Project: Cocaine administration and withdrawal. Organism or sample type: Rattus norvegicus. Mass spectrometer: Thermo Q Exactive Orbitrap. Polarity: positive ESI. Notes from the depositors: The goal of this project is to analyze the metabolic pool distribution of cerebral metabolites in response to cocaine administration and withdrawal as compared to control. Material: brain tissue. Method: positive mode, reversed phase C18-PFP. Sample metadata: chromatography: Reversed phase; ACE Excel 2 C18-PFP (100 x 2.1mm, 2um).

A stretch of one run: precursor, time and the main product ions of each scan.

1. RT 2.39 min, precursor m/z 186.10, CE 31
85.21 = 64
110.09 = 543
111.18 = 72
123.08 = 162
126.14 = 72
129.16 = 71
139.24 = 147
140.19 = 101
141.16 = 66
142.92 = 86
149.14 = 71
151.09 = 81
157.22 = 166
158.19 = 82
167.03 = 999
168.29 = 410
169.06 = 603
170.11 = 117

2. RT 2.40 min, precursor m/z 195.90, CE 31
164.02 = 999
177.10 = 68
178.11 = 57
179.11 = 59

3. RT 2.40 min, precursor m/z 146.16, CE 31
85.09 = 999
86.12 = 161
99.09 = 112
100.11 = 43
103.15 = 75
127.06 = 788
128.09 = 174
129.11 = 61

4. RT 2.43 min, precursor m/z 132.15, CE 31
86.14 = 999

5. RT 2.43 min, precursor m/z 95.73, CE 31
63.13 = 59
67.18 = 999
68.22 = 169
69.07 = 201
96.11 = 89

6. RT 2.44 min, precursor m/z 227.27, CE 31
100.13 = 60
209.16 = 999
210.15 = 53

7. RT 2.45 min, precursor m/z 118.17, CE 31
72.09 = 999

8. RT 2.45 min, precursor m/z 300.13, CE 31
283.16 = 999

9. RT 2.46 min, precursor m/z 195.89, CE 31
133.12 = 41
151.01 = 41
153.12 = 60
154.06 = 64
163.94 = 999
177.07 = 119
178.07 = 93

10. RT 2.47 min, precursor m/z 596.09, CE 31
403.90 = 58
452.40 = 182
460.63 = 999
479.07 = 43
487.99 = 465
492.99 = 122
501.95 = 726
502.98 = 92
525.98 = 211

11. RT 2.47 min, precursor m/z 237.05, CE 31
162.02 = 999

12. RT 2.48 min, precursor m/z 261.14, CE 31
86.11 = 300
132.11 = 999
198.05 = 50
243.14 = 68
244.18 = 273

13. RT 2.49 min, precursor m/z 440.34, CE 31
152.11 = 296
223.11 = 999
224.19 = 98

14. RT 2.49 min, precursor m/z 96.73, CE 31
55.19 = 378
67.16 = 104
68.21 = 106
69.16 = 912
79.18 = 999

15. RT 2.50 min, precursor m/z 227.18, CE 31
100.13 = 46
209.17 = 999

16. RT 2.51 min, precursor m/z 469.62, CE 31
189.06 = 111
402.26 = 70
442.74 = 51
446.24 = 52
448.85 = 999
457.55 = 322

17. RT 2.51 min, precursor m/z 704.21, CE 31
317.26 = 127
446.32 = 196
543.04 = 185
551.86 = 500
552.57 = 384
575.32 = 175
609.64 = 377
629.03 = 314
638.11 = 680
646.86 = 263
647.51 = 199
673.07 = 111
681.48 = 275
685.66 = 390
686.66 = 149
688.47 = 131
694.64 = 999
695.42 = 175

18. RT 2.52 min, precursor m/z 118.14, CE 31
72.07 = 999

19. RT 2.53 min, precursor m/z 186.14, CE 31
85.11 = 58
110.08 = 563
111.09 = 83
123.11 = 211
125.12 = 59
126.08 = 108
139.16 = 153
140.09 = 129
141.03 = 57
143.04 = 86
149.21 = 82
151.14 = 126
156.99 = 174
158.11 = 91
167.04 = 900
168.23 = 486
169.02 = 999
170.11 = 279

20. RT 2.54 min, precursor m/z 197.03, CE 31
151.15 = 71
164.00 = 50
169.24 = 69
178.99 = 999

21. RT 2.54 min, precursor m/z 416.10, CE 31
343.07 = 42
399.02 = 999

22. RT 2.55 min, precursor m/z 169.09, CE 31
151.22 = 999

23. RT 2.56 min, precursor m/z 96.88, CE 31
55.18 = 782
68.42 = 282
69.19 = 999
79.20 = 904

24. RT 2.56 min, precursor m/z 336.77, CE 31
132.07 = 46
264.19 = 45
278.00 = 222
290.14 = 74
293.23 = 98
294.14 = 98
295.14 = 999
308.09 = 43
309.21 = 89
310.22 = 150
318.29 = 95
319.18 = 152
320.10 = 132

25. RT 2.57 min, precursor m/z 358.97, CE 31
190.09 = 626
191.06 = 999
329.06 = 104
330.12 = 87
341.16 = 189
342.25 = 150

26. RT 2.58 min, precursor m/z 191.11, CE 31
72.48 = 148
119.07 = 184
135.03 = 115
144.29 = 504
145.30 = 126
146.14 = 246
147.14 = 99
148.05 = 268
148.94 = 155
161.25 = 246
162.20 = 352
163.20 = 169
164.15 = 112
172.17 = 554
173.13 = 999
175.14 = 90
181.28 = 152
191.23 = 121

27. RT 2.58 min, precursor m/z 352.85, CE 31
123.21 = 192
162.03 = 125
202.12 = 202
203.14 = 81
204.13 = 190
213.98 = 267
215.02 = 181
216.09 = 198
259.06 = 85
294.22 = 366
308.20 = 148
311.17 = 999
312.24 = 85
323.12 = 87
324.10 = 127
333.07 = 89
334.20 = 292
335.19 = 323

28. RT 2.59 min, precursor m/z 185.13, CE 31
110.07 = 999
167.18 = 299

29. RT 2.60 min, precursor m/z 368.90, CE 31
110.08 = 50
185.16 = 999

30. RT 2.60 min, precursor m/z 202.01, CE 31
102.29 = 61
111.14 = 64
129.12 = 129
142.21 = 94
143.22 = 159
147.10 = 43
155.21 = 51
156.17 = 103
157.11 = 76
159.08 = 999
160.19 = 177
168.75 = 68
174.22 = 68
175.15 = 65
183.06 = 302
184.16 = 292
185.20 = 138

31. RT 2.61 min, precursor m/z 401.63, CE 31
241.08 = 191
247.17 = 198
267.74 = 160
308.55 = 151
355.21 = 232
356.27 = 412
357.22 = 559
358.54 = 149
359.55 = 489
360.37 = 335
370.20 = 125
373.24 = 238
383.15 = 432
384.15 = 789
385.20 = 999
386.29 = 220
386.92 = 158
393.78 = 172

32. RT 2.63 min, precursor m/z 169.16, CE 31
150.21 = 184
151.13 = 999

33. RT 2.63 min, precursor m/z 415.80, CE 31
329.10 = 84
338.51 = 105
355.18 = 246
356.04 = 999
397.12 = 289
398.09 = 399
399.09 = 186
406.49 = 57

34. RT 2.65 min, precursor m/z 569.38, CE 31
223.13 = 999
224.24 = 108
447.13 = 74
510.88 = 155
516.87 = 92
535.94 = 141
556.91 = 118

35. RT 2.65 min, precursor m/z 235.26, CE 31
86.11 = 999

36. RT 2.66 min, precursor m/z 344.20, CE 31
327.18 = 999

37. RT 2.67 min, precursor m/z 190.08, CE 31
144.10 = 75
172.02 = 999
173.11 = 99
190.05 = 250

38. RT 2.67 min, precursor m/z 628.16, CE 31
201.24 = 354
229.18 = 184
260.25 = 95
357.08 = 87
430.13 = 128
514.30 = 120
556.23 = 410
556.84 = 273
558.17 = 201
566.84 = 131
569.12 = 88
578.64 = 191
582.25 = 446
599.27 = 123
602.89 = 139
614.03 = 177
614.92 = 123
618.82 = 999

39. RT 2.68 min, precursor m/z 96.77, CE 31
55.15 = 224
67.02 = 66
69.06 = 720
79.11 = 999

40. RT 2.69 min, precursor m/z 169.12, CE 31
150.12 = 198
151.11 = 999

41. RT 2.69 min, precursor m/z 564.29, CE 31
237.19 = 169
312.37 = 421
417.18 = 156
425.19 = 162
462.16 = 369
467.76 = 234
468.49 = 215
482.61 = 271
502.64 = 233
504.91 = 743
505.72 = 142
510.85 = 999
538.08 = 159
538.90 = 215
543.85 = 600
551.71 = 142
552.43 = 135
555.11 = 506

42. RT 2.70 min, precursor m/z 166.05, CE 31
111.11 = 47
119.02 = 55
120.07 = 999
121.18 = 68
123.07 = 217
124.09 = 42
131.98 = 49
133.05 = 432
133.96 = 170
134.98 = 120
136.01 = 47
137.07 = 130
138.10 = 974
139.12 = 49
146.97 = 162
148.09 = 165
149.11 = 826

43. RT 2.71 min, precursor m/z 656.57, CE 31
416.22 = 40
563.20 = 46
591.11 = 46
595.54 = 219
623.23 = 60
627.82 = 42
630.24 = 41
643.01 = 50
643.82 = 64
644.84 = 999
647.57 = 73

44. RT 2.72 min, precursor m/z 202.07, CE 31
154.09 = 45
155.13 = 291
156.08 = 999
157.09 = 45
184.96 = 94

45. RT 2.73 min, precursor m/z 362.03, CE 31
344.07 = 999

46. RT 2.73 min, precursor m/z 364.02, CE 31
345.14 = 509
346.11 = 999

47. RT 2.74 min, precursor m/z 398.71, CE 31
154.02 = 165
200.11 = 999
352.26 = 115
353.32 = 74
354.14 = 71
380.13 = 58
381.43 = 48

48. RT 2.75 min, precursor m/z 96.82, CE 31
54.87 = 43
55.48 = 89
69.22 = 838
79.12 = 999

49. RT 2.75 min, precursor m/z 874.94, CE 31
563.07 = 164
606.43 = 120
664.10 = 400
674.28 = 138
691.23 = 149
720.71 = 234
755.36 = 186
793.49 = 339
817.62 = 275
823.15 = 999
824.12 = 211
829.04 = 212
830.01 = 173
830.67 = 283
836.40 = 343
853.31 = 243
856.84 = 120
863.00 = 714

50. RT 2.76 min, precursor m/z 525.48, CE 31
181.18 = 47
217.18 = 96
245.02 = 243
319.19 = 66
416.23 = 67
427.27 = 80
476.58 = 172
483.91 = 999
500.34 = 43
511.04 = 108
511.67 = 674
514.77 = 290
515.72 = 149

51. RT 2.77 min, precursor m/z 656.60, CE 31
245.00 = 52
569.21 = 41
591.35 = 42
595.47 = 240
623.12 = 45
636.83 = 40
643.32 = 100
644.79 = 999
647.54 = 111

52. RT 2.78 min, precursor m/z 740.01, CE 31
235.13 = 212
263.13 = 171
569.41 = 79
578.15 = 90
644.75 = 999
664.06 = 161
669.75 = 259
670.77 = 62
674.28 = 992
675.33 = 91
681.06 = 53
681.82 = 711
687.46 = 190
692.33 = 76
698.92 = 148
700.92 = 56
718.35 = 63
720.28 = 60

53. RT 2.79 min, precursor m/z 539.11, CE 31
377.18 = 999

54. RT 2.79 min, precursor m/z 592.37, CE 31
235.20 = 297
263.06 = 264
382.13 = 82
426.25 = 108
429.92 = 135
431.20 = 136
434.65 = 92
448.54 = 120
449.22 = 104
471.92 = 77
484.00 = 999
503.99 = 109
511.57 = 338
512.90 = 155
515.83 = 81
552.79 = 87
566.70 = 67
567.33 = 67

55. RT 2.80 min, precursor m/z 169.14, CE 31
150.18 = 388
151.10 = 999

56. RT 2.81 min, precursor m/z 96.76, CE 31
55.08 = 362
67.16 = 81
68.47 = 209
69.19 = 567
79.14 = 999

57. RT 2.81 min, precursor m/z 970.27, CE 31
906.38 = 127
917.01 = 276
917.84 = 201
922.73 = 181
925.65 = 208
926.39 = 159
929.68 = 492
936.50 = 159
937.40 = 176
938.48 = 150
939.78 = 229
940.52 = 313
943.80 = 999
944.62 = 280
947.37 = 282
953.97 = 187
957.28 = 296
959.57 = 240

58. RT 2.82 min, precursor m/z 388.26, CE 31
371.16 = 999

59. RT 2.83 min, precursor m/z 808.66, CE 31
677.26 = 208
765.12 = 192
776.18 = 241
779.26 = 291
780.76 = 204
781.62 = 276
783.59 = 321
784.20 = 624
785.28 = 179
786.62 = 999
787.30 = 409
788.72 = 183
789.91 = 401
794.15 = 184
795.10 = 462
796.17 = 187
796.95 = 221
798.10 = 315

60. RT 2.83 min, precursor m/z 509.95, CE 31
177.19 = 285
205.01 = 310
333.06 = 172
449.42 = 75
453.88 = 86
454.54 = 999
458.79 = 906
493.16 = 62
500.83 = 81
